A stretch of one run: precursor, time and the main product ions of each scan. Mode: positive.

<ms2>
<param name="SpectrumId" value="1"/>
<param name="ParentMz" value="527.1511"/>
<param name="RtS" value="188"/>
<mzs>181.0476 185.0798 343.1002 199.0585 153.0544 365.1319 182.0504 325.0920 200.0591 275.0921 344.1046 140.0454 154.0567 125.0577 155.0653 233.0771 293.1038 125.0210 171.0636 230.0463</mzs>
<intensities>100 20 15 14 11 9 9 6 5 4 4 4 4 3 3 3 2 2 2 2</intensities>
</ms2>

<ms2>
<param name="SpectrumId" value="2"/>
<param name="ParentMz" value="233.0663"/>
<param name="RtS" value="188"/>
<mzs>231.0908 178.9975 230.0824 141.0442 179.0466 192.0823 135.0759 141.0702 181.0527 209.0612 135.1106 194.0852 211.0596 231.1603 189.1617 191.0629 231.1120</mzs>
<intensities>100 93 67 59 59 57 55 55 50 50 48 48 48 48 45 45 45</intensities>
</ms2>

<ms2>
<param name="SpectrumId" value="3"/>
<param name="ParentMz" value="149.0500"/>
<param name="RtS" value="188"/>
<mzs>105.0325 106.0355 130.0494 136.0505 105.0687</mzs>
<intensities>100 15 8 7 7</intensities>
</ms2>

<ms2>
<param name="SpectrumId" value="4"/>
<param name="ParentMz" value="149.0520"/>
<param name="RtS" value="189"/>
<mzs>105.0324 106.0334 135.0460 130.9625 107.0795 133.0939 103.0528 122.1054 123.0508 132.0021 139.0069 130.0076</mzs>
<intensities>100 19 6 5 4 4 4 4 4 4 4 4</intensities>
</ms2>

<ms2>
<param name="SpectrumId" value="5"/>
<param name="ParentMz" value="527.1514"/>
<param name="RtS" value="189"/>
<mzs>181.0481 185.0817 343.1030 325.0896 182.0509 199.0572 186.0826 153.0521 110.0364 149.0593 233.0739 337.1021 275.0895 216.0686 154.0601 200.0719 107.0486 397.0695 300.2009 496.1650 151.1159 160.8659</mzs>
<intensities>100 28 27 20 18 18 15 14 10 10 9 8 7 7 6 6 6 6 6 6 5 5</intensities>
</ms2>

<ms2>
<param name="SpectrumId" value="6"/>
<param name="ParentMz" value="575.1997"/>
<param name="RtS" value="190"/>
<mzs>365.1347 366.1368 233.0773 261.1070 367.1419 337.0981 211.0955 231.1030 327.1566 143.1155 105.0351 472.6533 364.1242 536.4929 573.2988 228.1416 381.2256 271.1805 363.1196 367.1961 178.0080 295.1859</mzs>
<intensities>100 24 11 9 8 8 5 4 4 4 3 3 3 3 3 3 3 3 3 3 3 3</intensities>
</ms2>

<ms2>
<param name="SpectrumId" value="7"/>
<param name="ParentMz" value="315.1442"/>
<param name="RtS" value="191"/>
<mzs>149.0583 105.0319 279.1343 150.0608 211.0751 107.0513 177.0882 280.1370 129.0681 237.0874 165.0704 259.2061 115.0528 134.0648 297.1441 202.8770 199.0653 213.1764 246.0970 191.0878 219.0812 224.0788</mzs>
<intensities>100 46 41 21 19 18 16 16 13 13 10 10 9 8 8 7 7 7 7 7 7 6</intensities>
</ms2>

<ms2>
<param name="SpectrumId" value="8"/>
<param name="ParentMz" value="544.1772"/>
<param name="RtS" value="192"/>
<mzs>181.0471 337.1037 343.0991 185.0788 199.0576 325.0905 182.0508 149.0568 338.1060 344.1011 153.0509 183.0492 150.0598 154.0565 109.0282 233.0758 275.0881 388.1040 315.1227 365.1300 125.0567 163.0721</mzs>
<intensities>100 68 48 27 16 12 11 9 9 8 6 6 5 4 4 4 4 4 3 3 3 3</intensities>
</ms2>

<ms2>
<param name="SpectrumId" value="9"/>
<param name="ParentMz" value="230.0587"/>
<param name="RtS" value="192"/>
<mzs>149.0578 211.0939 105.0320 212.0977 150.0613 106.0358 218.0660 211.1336 160.9868 215.0221 197.0082 186.9450 193.1169 192.1153 117.0003 123.0386 173.1161 179.0024 180.0005 202.0112 221.0739 228.1623</mzs>
<intensities>100 65 37 19 18 15 5 4 4 4 3 3 3 2 2 2 2 2 2 2 2 2</intensities>
</ms2>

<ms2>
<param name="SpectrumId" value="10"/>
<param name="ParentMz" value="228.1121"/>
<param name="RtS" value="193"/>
<mzs>149.0580 105.0317 150.0614 211.0953 207.0567 163.0264 197.0084</mzs>
<intensities>100 26 11 4 2 2 2</intensities>
</ms2>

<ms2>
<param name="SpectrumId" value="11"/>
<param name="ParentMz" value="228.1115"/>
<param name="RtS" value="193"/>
<mzs>149.0582 105.0317 150.0614 211.0934 212.1007 215.0148 191.1078 106.0396 163.0250 151.0621 187.0757 95.0835 123.1070 145.9261 211.1318 209.1516 128.9498 135.0806 141.0914 179.9523 196.1040 197.0937</mzs>
<intensities>100 33 14 7 6 4 4 4 4 3 3 3 2 2 2 2 2 2 2 2 2 2</intensities>
</ms2>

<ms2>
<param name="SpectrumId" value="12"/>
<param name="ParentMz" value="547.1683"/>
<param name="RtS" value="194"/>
<mzs>337.1029 233.0770 338.1084 181.0457 344.1080 355.1920 399.1003 137.0239 444.7069 514.3231 242.0714 311.2444 287.1524 343.0990 358.1545 118.9948 197.0071 544.2059 149.0431 182.0529 191.0779 311.0896</mzs>
<intensities>100 17 13 5 5 4 4 4 4 4 3 3 3 3 3 3 3 3 3 3 3 3</intensities>
</ms2>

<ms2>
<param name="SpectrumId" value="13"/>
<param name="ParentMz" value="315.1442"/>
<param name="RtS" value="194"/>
<mzs>149.0587 279.1357 211.0728 133.0638 105.0315 177.0901 297.1472 280.1388 131.0479 150.0614 107.0481 237.0874 199.0751 225.0876 238.0941 253.1204 191.1023 151.0389 223.0693 221.1509 185.0936 132.0568</mzs>
<intensities>100 71 19 18 18 12 12 11 10 10 9 8 8 7 6 6 5 5 5 4 4 4</intensities>
</ms2>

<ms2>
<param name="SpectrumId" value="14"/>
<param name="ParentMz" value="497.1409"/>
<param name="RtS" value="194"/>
<mzs>151.0371 185.0792 313.0914 297.1456 125.0561 295.0820 169.0477 337.1068 154.0574 279.1350 170.0562 237.0877 298.1476 314.0915 153.0533 184.0722 186.0827 255.0597 355.1134 152.0438 185.0229 279.0872</mzs>
<intensities>100 38 27 24 22 18 17 13 12 12 12 12 11 10 10 10 10 9 9 8 8 8</intensities>
</ms2>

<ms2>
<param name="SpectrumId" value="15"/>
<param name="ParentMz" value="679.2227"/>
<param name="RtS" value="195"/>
<mzs>365.1338 337.1031 366.1380 337.1609 367.1379 519.1726 330.1913 368.2076 105.0329 151.0792 219.1303 413.2481 137.0169 338.1094 339.1383 379.1919 290.1791 315.1787 442.1657 146.1015 358.0981 402.2324</mzs>
<intensities>100 57 35 8 8 7 6 6 6 6 5 5 5 5 5 5 5 5 5 5 5 5</intensities>
</ms2>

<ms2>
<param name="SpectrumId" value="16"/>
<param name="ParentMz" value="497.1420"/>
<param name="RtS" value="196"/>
<mzs>151.0372 169.0494 313.0901 185.0795 337.1041 153.0557 125.0579 295.0787 297.1360 296.0833 275.0931 130.1061 205.0405 254.0752 119.0469 129.0244 188.0341 273.1079 373.1051 150.8618 304.0886 315.0774</mzs>
<intensities>100 38 33 27 24 17 16 15 13 10 10 8 8 8 8 8 8 8 8 8 8 8</intensities>
</ms2>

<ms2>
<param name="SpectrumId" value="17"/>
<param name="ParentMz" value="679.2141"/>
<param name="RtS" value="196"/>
<mzs>365.1331 337.1014 366.1351 338.1081 335.1750 367.1374 187.0811 339.1073 165.0790 399.9031 338.2077 395.7315 612.6534 193.0507 462.7725 485.1790 123.0784 170.0821 200.1872 124.1460 140.0496 148.0763</mzs>
<intensities>100 60 36 15 9 5 5 5 4 4 4 4 4 4 4 4 4 4 4 3 3 3</intensities>
</ms2>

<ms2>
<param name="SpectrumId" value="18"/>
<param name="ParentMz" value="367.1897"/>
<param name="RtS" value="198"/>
<mzs>365.1344 243.0954 365.1864 251.1254 309.1663 265.1339 293.1357</mzs>
<intensities>100 4 4 4 4 2 2</intensities>
</ms2>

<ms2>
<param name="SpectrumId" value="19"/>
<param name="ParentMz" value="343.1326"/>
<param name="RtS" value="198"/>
<mzs>163.0739 105.0319 164.0767 281.1144 106.0344 341.1870 202.0728 229.0563 282.1282 283.1577 327.1352 183.0823 217.1221 210.0444 302.1194 275.1992 234.0594 107.0899 109.0305 141.0680 185.1312 211.1680</mzs>
<intensities>100 46 17 12 6 6 5 5 5 5 5 5 5 5 5 4 4 4 4 4 4 4</intensities>
</ms2>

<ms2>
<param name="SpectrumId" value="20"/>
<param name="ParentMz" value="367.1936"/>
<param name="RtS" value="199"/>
<mzs>365.1342 365.1927 309.1667 251.1238 105.0342 167.0699 322.1040</mzs>
<intensities>100 9 6 5 2 2 2</intensities>
</ms2>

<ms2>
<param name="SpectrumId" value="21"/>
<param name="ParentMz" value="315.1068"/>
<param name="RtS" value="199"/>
<mzs>149.0585 279.1382 105.0319 177.0889 297.1425 211.0719 150.0614 131.0491 281.1672 141.0515 107.0461 237.0921 280.1389 130.0712 153.0618 254.1210 233.9956 86.9357 105.0668 225.0891 226.0923 119.8815</mzs>
<intensities>100 46 35 29 18 15 15 10 9 8 8 7 7 7 7 7 7 6 6 6 6 6</intensities>
</ms2>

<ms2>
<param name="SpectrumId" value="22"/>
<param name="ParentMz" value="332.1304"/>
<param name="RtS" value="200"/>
<mzs>149.0581 105.0316 150.0617 295.1866 189.0909 287.1255 255.1019 152.0584 209.0698 256.1025 301.1064 167.0714 313.1349 227.0649 272.1201 277.1790 177.0950 221.0968 151.0980 276.1030 105.0729 151.0725</mzs>
<intensities>100 31 17 8 7 6 6 6 6 6 6 5 5 4 4 4 4 4 4 4 4 4</intensities>
</ms2>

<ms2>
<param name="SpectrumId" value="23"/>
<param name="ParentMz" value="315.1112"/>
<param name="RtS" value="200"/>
<mzs>149.0583 279.1345 105.0323 177.0887 150.0615 280.1387 211.0720 313.1570 225.0883 237.0850 145.0701 178.0952 297.1458 203.0895 281.1338 223.1295 235.1099 141.0688 252.1060 236.0772 219.0068 229.2149</mzs>
<intensities>100 50 44 29 20 17 14 14 13 10 8 8 8 7 7 7 7 7 7 7 6 6</intensities>
</ms2>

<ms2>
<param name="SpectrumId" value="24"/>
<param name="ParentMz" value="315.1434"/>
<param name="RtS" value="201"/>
<mzs>149.0580 279.1364 313.1603 105.0329 211.0747 280.1385 150.0613 177.0890 212.0774 107.0467 225.0854 241.0877 253.1192 132.0501 116.0610 161.0928 226.0904 238.0936 237.0880 145.0643 194.0675 250.1904</mzs>
<intensities>100 71 38 36 32 23 21 20 16 14 11 10 9 8 8 7 7 7 6 6 5 5</intensities>
</ms2>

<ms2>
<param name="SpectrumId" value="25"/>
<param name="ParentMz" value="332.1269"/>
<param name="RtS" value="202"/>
<mzs>149.0587 105.0322 150.0613 106.0366 296.1911 279.1389 173.0466 289.1393 209.0658 231.1364 307.1385 125.1005 151.0647 233.1538 295.1951 309.1157 114.9483 145.0988 151.0940 263.1595 266.1351 294.2030</mzs>
<intensities>100 22 13 7 6 5 5 4 4 4 4 3 3 3 3 3 3 3 3 3 3 3</intensities>
</ms2>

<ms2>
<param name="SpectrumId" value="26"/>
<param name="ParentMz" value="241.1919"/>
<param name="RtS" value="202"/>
<mzs>163.0733 164.0766 121.0608 111.0408 223.0916 125.0916 223.1305 201.1091 208.1210 228.0816 111.0786 123.1226 137.1287 207.1321 105.0319 177.0491 225.1448 113.0612 127.0767 141.0868 221.0712 239.1272</mzs>
<intensities>100 56 54 48 48 46 44 36 36 36 31 31 31 31 30 30 30 29 29 29 29 29</intensities>
</ms2>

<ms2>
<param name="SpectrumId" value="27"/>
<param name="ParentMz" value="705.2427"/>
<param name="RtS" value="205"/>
<mzs>365.1339 181.0481 163.0734 366.1358 343.1008 182.0515 199.0568 344.1046 121.0969 411.2419 106.0297 137.0565 327.1529 162.0709 601.6871 152.0803 287.1289 575.1948 693.9565 181.0876 339.2189 392.1760</mzs>
<intensities>100 94 49 45 38 20 18 14 12 11 11 11 10 9 9 9 9 9 9 8 8 8</intensities>
</ms2>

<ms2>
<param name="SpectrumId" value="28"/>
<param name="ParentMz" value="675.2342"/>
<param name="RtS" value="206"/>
<mzs>181.0480 365.1335 151.0377 313.0893 337.1025 163.0734 343.0995 331.1507 314.0918 182.0524 315.1139 344.1026 105.0307 327.1572 343.1537 137.0583 169.0459 345.1619 199.0551 295.0760 149.0553 155.0665</mzs>
<intensities>100 72 68 46 40 40 28 17 16 16 12 12 12 12 12 11 10 10 10 10 9 8</intensities>
</ms2>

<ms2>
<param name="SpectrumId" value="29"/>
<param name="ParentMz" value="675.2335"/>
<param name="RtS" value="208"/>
<mzs>365.1339 313.0899 151.0371 337.1021 163.0744 327.1562 343.1516 335.1793 314.0932 125.0559 169.0492 137.0569 343.1015 150.0594 331.1522 149.0588 315.1213 195.1129 424.1956 415.2222 333.1541 143.0251</mzs>
<intensities>100 93 66 62 38 18 18 16 14 14 13 13 13 10 10 9 9 9 9 8 8 7</intensities>
</ms2>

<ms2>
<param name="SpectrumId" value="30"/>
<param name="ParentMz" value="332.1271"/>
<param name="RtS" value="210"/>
<mzs>149.0578 105.0315 150.0611 259.0921 127.1097 181.1250 315.1551 273.2196 300.1664 265.9047 185.0851 297.1617 195.1336 280.1976 282.0410 114.9440 330.1407 229.0372 264.1020 135.0777 151.0669 169.0854</mzs>
<intensities>100 37 19 7 6 6 6 6 6 6 5 5 5 5 5 5 5 5 5 5 5 5</intensities>
</ms2>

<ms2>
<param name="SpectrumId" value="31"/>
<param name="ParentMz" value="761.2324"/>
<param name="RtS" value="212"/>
<mzs>181.0480 343.1005 401.1546 199.0563 315.0926 344.1032 119.0838 751.9534 167.0699 182.0508 642.7574 422.1958 759.0280 333.2076 190.1036 315.1995 327.8725 496.5390 95.0468 736.8445 171.0793 227.0962</mzs>
<intensities>100 44 24 19 14 13 12 12 11 11 10 10 10 10 9 9 9 9 9 9 8 8</intensities>
</ms2>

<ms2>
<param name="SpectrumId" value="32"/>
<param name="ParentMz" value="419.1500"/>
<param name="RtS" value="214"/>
<mzs>205.0835 265.1044 235.0948 173.0586 167.0695 190.0606 217.0847 401.1573 383.1441 330.1094 247.0914 117.0687 206.0865 203.0681 115.0525 351.1204 236.0965 145.0634 156.0559 417.1533 191.0688 161.0583</mzs>
<intensities>100 46 44 39 38 35 35 34 27 26 22 22 21 19 19 18 17 15 12 12 12 11</intensities>
</ms2>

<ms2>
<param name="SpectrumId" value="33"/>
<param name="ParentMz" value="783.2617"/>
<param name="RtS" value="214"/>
<mzs>365.1343 366.1365 95.0468 363.1731 455.2038 111.0764 361.1610 366.1926 147.1223 91.0522 472.0699 650.6852 105.0728 123.0762 127.0739 133.0605 181.0486 385.1251 463.0892 600.1693 627.2149 107.0959</mzs>
<intensities>100 21 10 6 6 6 6 6 5 5 5 5 5 5 5 5 5 5 5 5 5 5</intensities>
</ms2>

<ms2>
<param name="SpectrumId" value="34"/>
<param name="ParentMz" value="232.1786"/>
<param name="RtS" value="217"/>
<mzs>106.0841 171.1352 105.0335 178.9988 121.0991 214.1791 218.0662 135.0344 169.0802 218.1073 172.1449 201.0940 215.0135 109.0221 147.0836 159.0504 215.1874 215.0848 116.9994 151.1159 153.1257 177.0861</mzs>
<intensities>100 35 16 14 13 12 12 9 9 9 8 8 8 8 8 8 8 8 7 7 7 7</intensities>
</ms2>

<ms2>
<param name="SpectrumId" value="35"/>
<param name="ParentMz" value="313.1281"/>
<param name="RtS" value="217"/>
<mzs>149.0576 277.1197 105.0335 177.0869 211.0752 253.1221 107.0492 105.0707 295.1327 253.0803 165.0705 191.1027 207.0725 150.0616 277.1741 133.0600 290.1486 311.2269 125.0537 166.0703 212.9731 195.0697</mzs>
<intensities>100 33 21 16 13 11 10 10 10 8 7 7 7 6 6 6 6 6 5 5 5 5</intensities>
</ms2>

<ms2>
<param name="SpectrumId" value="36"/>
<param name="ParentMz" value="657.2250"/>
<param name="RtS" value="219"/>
<mzs>181.0475 343.0993 182.0502 143.0892 153.0546 344.1051 387.1447 173.1005 241.0702 303.1013 365.1290 315.1541 363.7182 391.2277 562.7226 653.6652 91.0560 241.1381 107.0198 121.0629 208.1409 221.1331</mzs>
<intensities>100 61 16 16 16 13 13 13 12 11 11 11 11 11 10 10 10 10 10 10 10 10</intensities>
</ms2>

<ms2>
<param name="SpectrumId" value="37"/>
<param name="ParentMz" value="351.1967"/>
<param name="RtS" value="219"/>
<mzs>349.1974 213.1153 349.1539 209.0886 317.2180 186.0709 207.0925 155.1060 345.7126 229.0613 288.1168 130.0630 243.1211 272.0280 333.2292 125.0959 160.9869 241.0949 241.1659 258.2415 259.1081 307.0740</mzs>
<intensities>100 54 46 43 41 40 38 37 37 34 34 32 32 32 32 31 31 31 31 31 31 29</intensities>
</ms2>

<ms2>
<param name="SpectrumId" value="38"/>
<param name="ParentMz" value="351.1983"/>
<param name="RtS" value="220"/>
<mzs>349.1931 349.1608 105.0361 143.9896 246.7710 244.0800 263.0884 294.1300 333.0986 107.0465 214.0800 241.1561 253.0853 125.0203 127.1075 181.0822 291.1417 111.0764 139.0678 158.9877 207.1354 311.1883</mzs>
<intensities>100 47 39 36 34 32 32 32 32 30 30 30 30 29 29 29 29 28 28 28 28 28</intensities>
</ms2>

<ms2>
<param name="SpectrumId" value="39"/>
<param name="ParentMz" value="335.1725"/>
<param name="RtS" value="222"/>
<mzs>149.0593 150.0599 333.1981 183.1051 106.0357 271.0845 321.3176 130.1606 198.0383 235.1159 277.1024 320.2209 152.0632 261.1861 295.1892 163.0240 217.0786 237.0802 295.0454 333.1713</mzs>
<intensities>100 71 56 28 26 24 24 23 23 22 22 22 21 21 21 20 20 20 20 20</intensities>
</ms2>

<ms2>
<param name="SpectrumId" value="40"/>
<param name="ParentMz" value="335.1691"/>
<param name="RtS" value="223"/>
<mzs>150.0623 149.0554 105.0328 301.1835 212.9297 131.0854 307.0881 237.1230 291.1282 243.0996 259.1658 244.8821 268.9675 285.1072 295.0629 277.1411 297.2047 142.0709 267.0634 333.2321 137.0535</mzs>
<intensities>100 83 49 40 34 30 30 28 28 27 26 24 24 24 24 23 23 22 22 21 20</intensities>
</ms2>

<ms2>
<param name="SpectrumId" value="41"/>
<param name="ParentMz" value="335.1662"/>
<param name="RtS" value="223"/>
<mzs>149.0574 150.0615 151.0616 333.1967 105.0295 268.8176 333.1623 143.0394 217.0781 118.0620 206.1182 199.0581 111.0807 295.1176 115.0784 203.1462 236.1384 239.0896 251.2008 282.0412 283.2412 287.1325</mzs>
<intensities>100 81 24 22 21 20 20 18 17 16 16 15 14 14 14 13 13 13 13 13 13 13</intensities>
</ms2>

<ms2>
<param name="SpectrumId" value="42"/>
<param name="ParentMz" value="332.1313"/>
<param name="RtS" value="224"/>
<mzs>149.0582 105.0331 295.1915 150.0618 279.1339 209.1159 296.1873 210.1190 197.1076 297.1433 299.0869 193.0647 290.0697 178.9829 226.1550 234.1019 259.1627 288.0799 207.0412 300.0925 125.0560 155.1073</mzs>
<intensities>100 34 11 11 11 8 7 6 6 5 5 5 4 4 4 4 4 4 4 4 4 4</intensities>
</ms2>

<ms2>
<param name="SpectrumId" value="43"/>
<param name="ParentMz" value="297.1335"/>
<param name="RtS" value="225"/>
<mzs>257.2455 279.1378 237.0884 177.0879 211.0711 280.1380 239.2353 223.0765 295.1896 213.0831 209.1167 275.2581 97.0980 277.1690 262.1314 225.0861 232.0811 149.1306 176.0560 189.0681 199.0708 251.1072</mzs>
<intensities>100 97 82 65 49 45 42 40 38 35 32 32 32 31 30 28 28 27 26 26 26 24</intensities>
</ms2>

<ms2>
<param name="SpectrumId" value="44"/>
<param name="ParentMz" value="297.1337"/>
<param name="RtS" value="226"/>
<mzs>257.2452 279.1379 237.0884 223.0730 209.1167 211.0761 280.1386 177.0892 295.1543 119.0840 258.2497 202.0766 165.0709 128.0643 194.0677 250.0994 251.1083 261.1255 213.0943 231.0761 105.0322 107.0870</mzs>
<intensities>100 80 45 35 31 26 25 24 23 20 18 18 17 17 17 17 17 17 15 15 14 14</intensities>
</ms2>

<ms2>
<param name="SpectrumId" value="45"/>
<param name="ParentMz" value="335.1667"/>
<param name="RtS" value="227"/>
<mzs>150.0620 149.0590 105.0319 333.1604 333.1153 143.0965 319.1688 137.0566 304.6784 106.0358 179.0600 317.1863 123.1137 227.1367 306.0995 107.0342 172.1159 179.0999 236.0253 265.9859 283.2010 151.0645</mzs>
<intensities>100 42 35 33 22 20 19 17 17 16 16 16 15 15 15 15 15 15 15 15 15 14</intensities>
</ms2>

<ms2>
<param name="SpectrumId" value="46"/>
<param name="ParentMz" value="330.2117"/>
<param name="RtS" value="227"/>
<mzs>149.0581 295.1880 209.1161 105.0311 296.1877 277.1743 210.1188 295.1278 197.1127 150.0636 203.1093 155.1067 183.1455 127.0717 299.0825 211.0770 271.1860 112.9851 146.0703 149.0942 281.1704 123.1115</mzs>
<intensities>100 47 25 24 19 11 9 8 7 7 6 5 5 5 5 5 5 5 5 5 5 4</intensities>
</ms2>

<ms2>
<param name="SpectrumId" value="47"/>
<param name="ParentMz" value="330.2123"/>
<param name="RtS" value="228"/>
<mzs>149.0584 105.0319 295.1874 209.1149 197.1131 311.1226 149.0930 150.0614 231.1604 114.0633 181.1197 247.1867 248.0032 106.0349 161.0602 189.1645 293.1161 311.2235 173.0954 209.0513 313.1661 315.2030</mzs>
<intensities>100 35 19 10 8 7 6 6 5 5 5 5 5 4 4 4 4 4 4 4 4 4</intensities>
</ms2>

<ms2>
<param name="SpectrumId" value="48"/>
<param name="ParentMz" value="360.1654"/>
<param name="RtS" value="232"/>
<mzs>163.0739 105.0321 164.0776 307.1976 155.0837 165.0824 253.0916 325.2018 277.2136 107.0835 193.1059 310.0284 317.8414 358.2372 106.0409 147.0136 135.0875 282.0542 125.0931 322.1661 323.1798 341.1842</mzs>
<intensities>100 36 14 4 3 3 3 3 3 3 3 3 3 3 3 3 3 3 3 3 3 3</intensities>
</ms2>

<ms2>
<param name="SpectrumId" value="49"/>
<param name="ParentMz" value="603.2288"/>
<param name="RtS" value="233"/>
<mzs>365.1334 261.1104 366.1359 241.1413 363.1754 230.1399 367.1348 106.0717 425.7451 585.2326 298.0278 303.6694 151.0719 270.1328 584.7085 408.1234 206.1124 215.0382 217.0634 335.2067 367.2113 387.1227</mzs>
<intensities>100 31 30 9 7 7 6 6 6 6 6 6 5 5 5 5 5 5 5 5 5 5</intensities>
</ms2>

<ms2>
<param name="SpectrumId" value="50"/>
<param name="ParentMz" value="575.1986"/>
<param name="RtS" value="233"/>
<mzs>337.1041 261.1076 338.1047 365.1338 262.1073 276.1755 261.1444 390.2611 523.4080 365.0999 369.0630 233.0701 241.0518 573.1608 316.2204 451.2717 84.0442 144.0541 330.1264 527.1033 227.0348 349.1981</mzs>
<intensities>100 45 23 11 7 7 7 5 5 5 5 5 5 5 4 4 4 4 4 4 4 4</intensities>
</ms2>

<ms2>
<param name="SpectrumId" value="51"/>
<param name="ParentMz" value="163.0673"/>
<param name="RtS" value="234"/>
<mzs>105.0321 106.0342 147.0402 124.0486 153.9543 122.0483 144.9862 127.0918 138.9272 161.0916 127.0716 148.9898</mzs>
<intensities>100 18 10 7 6 6 6 5 5 5 5 5</intensities>
</ms2>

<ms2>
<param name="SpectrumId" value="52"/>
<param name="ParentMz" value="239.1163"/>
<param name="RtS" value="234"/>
<mzs>163.0735 105.0315 164.0764 109.0989 106.0373 178.0769 107.0403 113.0547 121.1035 211.0538 237.1505 210.0844 123.0409 141.0655 191.0587 197.1300 223.2105 111.1162 179.1017 219.1303 237.1122 137.9727</mzs>
<intensities>100 73 26 9 7 7 6 6 5 5 5 5 5 5 5 5 5 4 4 4 4 4</intensities>
</ms2>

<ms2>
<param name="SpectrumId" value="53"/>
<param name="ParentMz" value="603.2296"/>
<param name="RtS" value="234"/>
<mzs>365.1331 366.1339 387.1398 261.1086 386.1273 388.1461 339.1932 367.1447 314.2118 443.6594 265.1336 151.0328 385.1289 242.1425 229.1425 219.1303 530.3488 409.2284 143.1060 238.0637 263.1176 278.1314</mzs>
<intensities>100 35 21 13 13 9 8 8 8 7 7 7 7 6 6 6 6 6 5 5 5 5</intensities>
</ms2>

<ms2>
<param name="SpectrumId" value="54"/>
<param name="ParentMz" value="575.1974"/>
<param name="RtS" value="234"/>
<mzs>337.1010 365.1336 261.1049 338.1036 366.1400 335.1874 157.1007 185.1202 395.1226 125.0648 353.1379 404.2564 340.1261 344.1507 396.9070 395.2056 194.0824 237.1046 355.1283 308.0712 322.2091 442.1573</mzs>
<intensities>100 34 30 18 16 10 9 9 9 8 8 8 8 8 8 8 7 7 7 7 7 7</intensities>
</ms2>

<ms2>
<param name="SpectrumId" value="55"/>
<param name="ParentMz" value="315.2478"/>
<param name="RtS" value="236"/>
<mzs>212.1978 149.0586 105.0312 213.2013 177.0887 150.0620 313.1589 178.0944 307.1576 182.1217 216.0509 283.2108 159.0955 161.0929 248.1032 241.1103 287.2063 299.1770 199.1028 218.0426 294.0186 115.0506</mzs>
<intensities>100 95 42 20 19 17 8 8 8 7 7 7 7 7 7 7 7 7 6 6 6 6</intensities>
</ms2>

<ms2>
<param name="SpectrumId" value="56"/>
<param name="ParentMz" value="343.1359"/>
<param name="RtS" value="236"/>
<mzs>163.0739 105.0316 164.0774 249.1830 123.0475 282.1378 341.2735 129.0673 305.1712 106.0358 148.1174 151.0743 109.1030 292.1987 162.9960 181.1303 184.0101 189.1097 235.0853 295.0388 219.1408 275.2014</mzs>
<intensities>100 45 18 9 5 5 5 5 5 5 5 5 4 4 4 4 4 4 4 4 4 4</intensities>
</ms2>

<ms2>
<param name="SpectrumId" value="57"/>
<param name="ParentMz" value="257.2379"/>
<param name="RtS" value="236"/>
<mzs>163.0737 105.0308 164.0775 248.0970 111.0794 220.2152 163.9213 201.1503 213.9171 125.0937 194.1212 223.0768 106.0307 111.0449 188.1704 207.1382 129.0898 150.1301 155.1035 193.1142 237.0800 112.0802</mzs>
<intensities>100 41 11 10 8 8 7 7 7 7 7 7 6 6 6 6 6 6 6 6 6 6</intensities>
</ms2>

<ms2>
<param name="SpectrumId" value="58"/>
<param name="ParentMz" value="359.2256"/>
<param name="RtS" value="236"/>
<mzs>163.0734 105.0327 164.0773 107.0403 106.0394 243.1056 95.0874 155.1110 163.0443 147.1149 177.0993 307.1576 117.0725 147.9529 297.1085 103.0608 211.0624 303.0320 178.0769 193.0645 262.1122 299.1923</mzs>
<intensities>100 27 22 4 4 3 3 3 3 3 3 3 3 3 3 2 2 2 2 2 2 2</intensities>
</ms2>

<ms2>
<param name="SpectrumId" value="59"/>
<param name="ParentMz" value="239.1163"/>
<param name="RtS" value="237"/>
<mzs>163.0744 105.0323 164.0772 106.0363</mzs>
<intensities>100 50 14 3</intensities>
</ms2>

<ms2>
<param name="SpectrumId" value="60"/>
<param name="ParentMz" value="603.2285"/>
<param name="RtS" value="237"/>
<mzs>365.1332 366.1375 261.1072 262.1134 367.1443 109.0595 365.2272 135.0807 550.6583 459.7242 553.8307 417.2138 463.1579 92.0548 349.1445 108.0507 160.9896 377.7169 452.1719 227.1637 289.1711 465.2139</mzs>
<intensities>100 24 22 7 4 4 3 3 3 3 3 3 3 3 3 3 3 3 3 2 2 2</intensities>
</ms2>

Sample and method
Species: Homo sapiens
MS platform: maXis
Preparation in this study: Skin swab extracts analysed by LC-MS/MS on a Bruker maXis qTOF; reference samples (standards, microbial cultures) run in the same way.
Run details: material: skin swab
Title: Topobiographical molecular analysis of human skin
